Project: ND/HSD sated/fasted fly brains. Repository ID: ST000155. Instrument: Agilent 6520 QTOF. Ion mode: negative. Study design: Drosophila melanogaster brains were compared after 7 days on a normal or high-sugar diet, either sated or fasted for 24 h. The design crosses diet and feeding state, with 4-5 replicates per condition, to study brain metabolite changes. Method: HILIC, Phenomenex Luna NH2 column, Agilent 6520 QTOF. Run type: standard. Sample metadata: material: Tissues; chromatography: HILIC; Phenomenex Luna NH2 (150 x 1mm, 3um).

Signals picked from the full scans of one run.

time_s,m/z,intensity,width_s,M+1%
2135,258.917,1.0e3,4,-
2135,173.077,6.2e2,36,-
2135,327.012,5.9e2,12,-
2136,417.073,7.9e2,9,-
2136,338.893,5.4e2,18,-
2137,270.883,1.6e3,36,-
2137,435.081,1.2e3,8,-
2137,263.043,7.5e2,8,-
2137,135.971,6.3e2,8,-
2138,285.046,1.4e3,57,-
2138,212.076,6.2e2,6,-
2138,225.079,5.5e2,20,-
2139,366.885,1.2e3,49,-
2140,294.888,9.3e2,17,-
2141,177.041,1.2e3,59,-
2141,194.905,1.2e3,44,-
2141,253.022,9.6e2,22,-
2141,196.903,7.5e2,31,-
2141,337.895,7.4e2,6,-
2141,256.236,7.0e2,52,-
2141,271.084,6.7e2,19,-
2142,287.907,1.1e3,8,-
2142,325.019,1.1e3,67,-
2142,209.934,7.7e2,68,-
2144,312.987,7.5e2,57,-
2144,337.901,6.4e2,6,-
2144,114.924,6.3e2,16,-
2145,294.886,1.2e3,14,-
2146,253.018,9.3e2,23,-
2146,827.986,6.2e2,76,-
2147,287.911,1.0e3,7,-
2147,161.029,5.9e2,7,-
2147,442.863,5.6e2,36,-
2148,212.074,6.6e2,70,-
2149,270.881,1.8e3,55,-
2150,275.106,6.6e2,72,-
2150,339.030,6.4e2,15,-
2151,261.059,1.0e3,50,-
2151,1042.041,7.8e2,103,-
2151,534.800,5.6e2,14,-
2152,335.901,7.3e2,62,-
2157,233.043,7.8e2,8,-
2157,605.996,7.6e2,40,-
2157,351.099,6.4e2,58,-
2158,192.903,1.6e3,52,-
2159,120.038,1.3e3,88,-
2159,294.890,1.0e3,17,-
2159,141.016,7.2e2,50,-
2159,152.931,7.1e2,6,-
2159,212.912,7.0e2,12,-
2159,337.896,6.1e2,5,-
2159,312.983,5.9e2,8,-
2159,268.898,5.9e2,19,-
2160,192.902,1.2e3,13,-
2160,442.870,6.6e2,16,-
2160,168.963,6.5e2,32,-
2160,430.832,6.2e2,18,-
2161,186.973,1.3e3,101,-
2161,366.890,9.2e2,13,-
2161,490.800,6.0e2,19,-
2161,412.822,5.9e2,22,-
2162,285.047,1.5e3,49,-
2162,227.200,8.7e2,35,-
2163,271.085,6.2e2,22,-
2165,209.068,9.6e2,81,-
2165,294.886,8.1e2,5,-
2165,256.234,6.6e2,17,-
2165,330.990,6.2e2,11,-
2165,365.885,6.0e2,9,-
2166,293.890,1.1e3,88,-
2166,129.092,7.7e2,24,-
2166,116.961,7.7e2,60,-
2168,253.020,1.1e3,44,-
2168,281.248,5.6e2,33,-
2169,325.021,1.0e3,24,-
2169,196.997,6.2e2,20,-
2170,290.905,6.1e2,15,-
2172,274.882,9.8e2,22,-
2172,337.902,7.3e2,11,-
2173,152.931,8.9e2,38,-
2173,233.041,7.7e2,15,-
2173,709.941,7.1e2,55,-
2173,241.215,6.2e2,18,-
2173,138.018,6.2e2,44,-
2174,150.935,1.3e3,57,-
2174,235.181,9.9e2,77,-
2174,196.903,8.6e2,24,-
2174,474.841,7.9e2,22,39
2174,194.934,7.9e2,16,-
2174,263.043,7.8e2,26,-
2174,430.829,5.7e2,14,-
2175,339.031,6.9e2,24,-
2175,256.237,6.6e2,40,-
2175,205.054,5.9e2,13,-
2178,435.083,5.9e2,29,-
2180,289.908,7.8e2,26,-
2180,312.904,7.6e2,6,-
2182,311.905,6.1e2,8,-
2186,270.881,1.6e3,28,-
2189,196.905,7.1e2,30,-
